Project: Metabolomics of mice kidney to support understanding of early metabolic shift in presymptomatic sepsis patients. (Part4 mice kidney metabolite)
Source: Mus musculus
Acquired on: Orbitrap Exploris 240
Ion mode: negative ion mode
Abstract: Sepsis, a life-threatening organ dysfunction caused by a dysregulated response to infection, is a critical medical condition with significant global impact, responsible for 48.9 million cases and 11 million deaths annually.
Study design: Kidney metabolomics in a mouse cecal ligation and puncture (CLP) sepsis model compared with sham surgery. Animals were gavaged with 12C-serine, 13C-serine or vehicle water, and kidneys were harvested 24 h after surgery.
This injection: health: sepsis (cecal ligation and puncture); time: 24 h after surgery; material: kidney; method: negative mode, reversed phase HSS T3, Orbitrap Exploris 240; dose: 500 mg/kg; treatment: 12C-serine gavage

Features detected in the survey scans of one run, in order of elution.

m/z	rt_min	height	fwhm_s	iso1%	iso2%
482.166	9.44	1.1e5	9	24	65
410.162	9.44	7.5e4	8	-	-
529.147	9.44	6.8e4	6	-	-
153.900	9.46	5.4e4	92	-	-
210.884	9.46	5.1e4	47	-	-
573.332	9.47	2.1e5	3	28	-
158.901	9.52	5.2e4	7	-	-
617.358	9.54	9.1e4	5	-	-
223.902	9.56	1.1e5	20	-	-
666.060	9.56	5.4e4	8	-	-
747.691	9.56	5.0e4	33	-	-
661.384	9.58	6.3e4	4	-	-
538.315	9.58	5.2e4	3	-	-
410.162	9.58	5.1e4	4	-	-
116.929	9.69	3.7e5	291	-	-
201.859	9.69	1.2e5	5	-	-
201.958	9.69	5.2e4	9	-	-
362.941	9.74	5.1e4	62	-	-
275.906	9.75	5.3e4	47	-	-
346.863	9.76	5.6e4	40	-	-
688.752	9.76	5.1e4	107	-	-
212.921	9.77	5.7e4	27	-	-
548.798	9.80	5.4e4	64	-	-
98.939	9.86	2.8e5	165	-	-
425.170	9.86	6.6e4	17	-	-
219.833	9.86	5.9e4	49	-	-
462.878	9.92	8.7e4	25	-	-
337.206	9.93	4.0e5	5	16	-
747.691	9.93	4.9e4	26	-	-
223.901	9.95	1.1e5	23	-	-
612.331	9.98	3.0e5	4	40	-
119.908	10.00	3.9e5	3	-	-
606.039	10.00	3.0e5	3	51	35
596.010	10.00	1.8e5	3	51	68
407.187	10.01	1.5e5	6	22	-
115.903	10.01	5.3e4	68	-	-
322.888	10.02	5.6e4	19	-	-
197.808	10.02	5.6e4	42	-	-
588.331	10.03	3.5e5	3	28	-
632.318	10.03	5.3e4	3	-	-
190.888	10.04	5.3e4	88	-	-
341.076	10.05	2.0e5	5	18	-
500.279	10.05	1.5e5	5	34	-
299.096	10.05	1.1e5	4	-	-
318.070	10.05	9.4e4	4	-	-
390.098	10.05	6.7e4	3	-	-
380.070	10.06	5.5e4	5	-	-
133.907	10.08	1.5e5	19	-	-
223.902	10.10	1.2e5	9	-	-
223.901	10.17	1.3e5	16	-	-
304.915	10.20	6.4e4	12	-	-
209.919	10.23	5.3e4	13	-	-
381.232	10.24	2.6e5	5	19	-
219.951	10.24	1.1e5	56	-	-
357.922	10.24	5.4e4	151	-	-
426.829	10.29	5.0e4	73	-	-
299.259	10.31	5.5e4	5	-	-
222.841	10.36	8.3e4	13	-	-
223.951	10.37	5.5e4	22	-	-
223.901	10.38	1.3e5	13	-	-
474.192	10.42	4.9e4	112	-	-
425.258	10.44	1.8e5	5	24	-
219.833	10.53	6.1e4	5	-	-
198.864	10.53	5.9e4	22	-	-
158.901	10.53	5.2e4	12	-	-
469.284	10.57	8.8e4	5	-	-
223.901	10.65	9.9e4	13	-	-
426.103	10.65	7.4e4	4	-	-
115.921	10.69	4.0e5	22	-	-
230.869	10.69	5.1e4	46	-	-
350.858	10.69	4.9e4	13	-	-
175.962	10.70	7.7e4	12	-	-
513.311	10.70	5.5e4	5	-	-
342.854	10.74	6.3e4	19	-	-
304.915	10.76	6.7e4	16	-	-
321.211	10.78	7.6e4	5	-	-
219.951	10.80	1.2e5	22	-	-
223.901	10.81	1.0e5	11	-	-
175.962	10.85	5.5e4	19	-	-
219.951	10.87	1.0e5	7	-	-
304.915	10.90	7.2e4	7	-	-
604.792	10.90	5.1e4	163	-	-
223.901	10.93	9.7e4	3	-	-
175.910	11.01	5.1e4	36	-	-
171.932	11.02	5.6e4	204	-	-
198.864	11.02	5.3e4	7	-	-
374.132	11.02	5.3e4	32	-	-
219.833	11.02	5.3e4	34	-	-
202.929	11.03	5.1e4	57	-	-
219.951	11.04	1.2e5	14	-	-
223.901	11.06	1.2e5	11	-	-
566.346	11.08	8.0e4	7	-	-
365.884	11.08	5.3e4	14	-	-
141.913	11.13	5.2e4	136	-	-
223.901	11.16	1.1e5	3	-	-
462.878	11.18	7.7e4	32	-	-
219.951	11.21	1.3e5	19	-	-
223.901	11.29	1.0e5	13	-	-
452.923	11.32	5.3e4	33	-	-
133.907	11.33	1.9e5	144	-	-
119.908	11.36	4.1e5	20	-	-
660.710	11.36	5.3e4	99	-	-
624.754	11.38	5.3e4	108	-	-
119.908	11.48	3.6e5	14	-	-
230.869	11.53	7.4e4	4	-	-
158.901	11.53	5.5e4	5	-	-
198.864	11.53	5.3e4	13	-	-
100.926	11.53	5.3e4	24	-	-
355.158	11.53	5.2e4	48	-	-
223.951	11.55	5.0e4	269	-	-
271.228	11.56	5.0e4	7	-	-
223.901	11.57	1.4e5	16	-	-
136.863	11.59	4.9e4	130	-	-
186.853	11.60	5.3e4	151	-	-
294.954	11.67	5.2e4	28	-	-
87.925	11.67	5.1e4	60	-	-
219.833	11.69	6.0e4	5	-	-
201.957	11.69	5.3e4	8	-	-
198.864	11.69	5.2e4	15	-	-
219.951	11.73	1.2e5	38	-	-
680.058	11.78	6.6e4	5	57	-
670.029	11.78	5.1e4	5	-	-
471.837	11.83	5.1e4	244	-	-
322.888	11.88	5.5e4	3	-	-
175.962	11.93	5.8e4	93	-	-
180.879	11.98	5.2e4	75	-	-
212.921	12.01	5.8e4	8	-	-
462.805	12.04	6.8e4	6	-	-
356.129	12.05	1.1e5	6	-	-
223.901	12.15	1.2e5	40	-	-
313.837	12.20	5.1e4	7	-	-
219.951	12.24	1.2e5	22	-	-
159.869	12.29	5.0e4	15	-	-
162.934	12.36	5.0e4	108	-	-
322.888	12.37	5.7e4	30	-	-
573.788	12.39	5.0e4	51	-	-
124.891	12.40	5.1e4	168	-	-
464.164	12.41	1.3e5	5	-	-
474.192	12.41	8.5e4	7	-	-
454.135	12.41	7.2e4	8	-	-
456.132	12.41	4.9e4	7	-	-
342.825	12.50	5.0e4	27	-	-
219.951	12.55	1.1e5	14	-	-
199.900	12.55	5.2e4	188	-	-
372.901	12.67	5.5e4	53	-	-
175.961	12.70	5.1e4	7	-	-
223.902	12.74	1.3e5	30	-	-
212.921	12.74	6.5e4	27	-	-
576.863	12.78	5.1e4	255	-	-
175.961	12.82	5.8e4	16	-	-
162.893	12.84	5.0e4	88	-	-
198.864	12.86	5.7e4	47	-	-
219.952	12.89	1.2e5	30	-	-
492.109	13.00	7.4e4	7	-	-
526.137	13.01	6.7e4	5	-	-
464.164	13.02	3.8e5	7	23	36
477.141	13.02	1.7e5	6	23	39
487.170	13.02	9.2e4	5	-	-
766.053	13.02	7.9e4	6	-	-
490.112	13.02	7.1e4	7	-	-
458.129	13.02	6.5e4	5	-	-
474.192	13.03	1.7e5	8	24	-
486.193	13.03	6.3e4	4	-	-
536.166	13.04	8.0e4	6	-	-
457.135	13.05	6.9e4	7	-	-
532.151	13.05	6.0e4	7	-	-
429.267	13.05	5.2e4	7	-	-
175.962	13.14	5.7e4	14	-	-
573.788	13.15	5.8e4	50	-	-
110.976	13.24	5.0e4	55	-	-
223.902	13.26	1.2e5	31	-	-
219.951	13.26	1.2e5	12	-	-
175.962	13.26	6.2e4	10	-	-
115.921	13.32	2.9e5	17	-	-
115.921	13.42	2.7e5	5	-	-
548.798	13.42	5.1e4	72	-	-
115.921	13.52	4.1e5	22	-	-
199.851	13.52	1.6e5	3	-	-
313.837	13.52	5.4e4	10	-	-
219.951	13.62	1.3e5	16	-	-
186.853	13.63	5.0e4	85	-	-
223.902	13.76	1.3e5	39	-	-
462.878	13.76	7.4e4	43	-	-
175.961	13.81	6.5e4	16	-	-
219.952	13.95	1.3e5	20	-	-
223.901	13.97	1.2e5	4	-	-
182.902	13.99	5.7e4	57	-	-
402.867	14.04	4.9e4	11	-	-
223.902	14.07	1.1e5	9	-	-
223.901	14.16	1.2e5	9	-	-
117.929	14.36	5.0e4	78	-	-
223.902	14.39	1.3e5	13	-	-
444.106	14.43	8.7e4	15	-	-
446.103	14.43	7.8e4	14	-	-
464.164	14.44	1.9e5	14	-	-
426.172	14.44	1.2e5	13	-	-
410.198	14.44	8.9e4	13	-	-
475.195	14.44	8.8e4	12	-	-
470.198	14.44	7.6e4	10	-	-
487.170	14.44	6.4e4	14	-	-
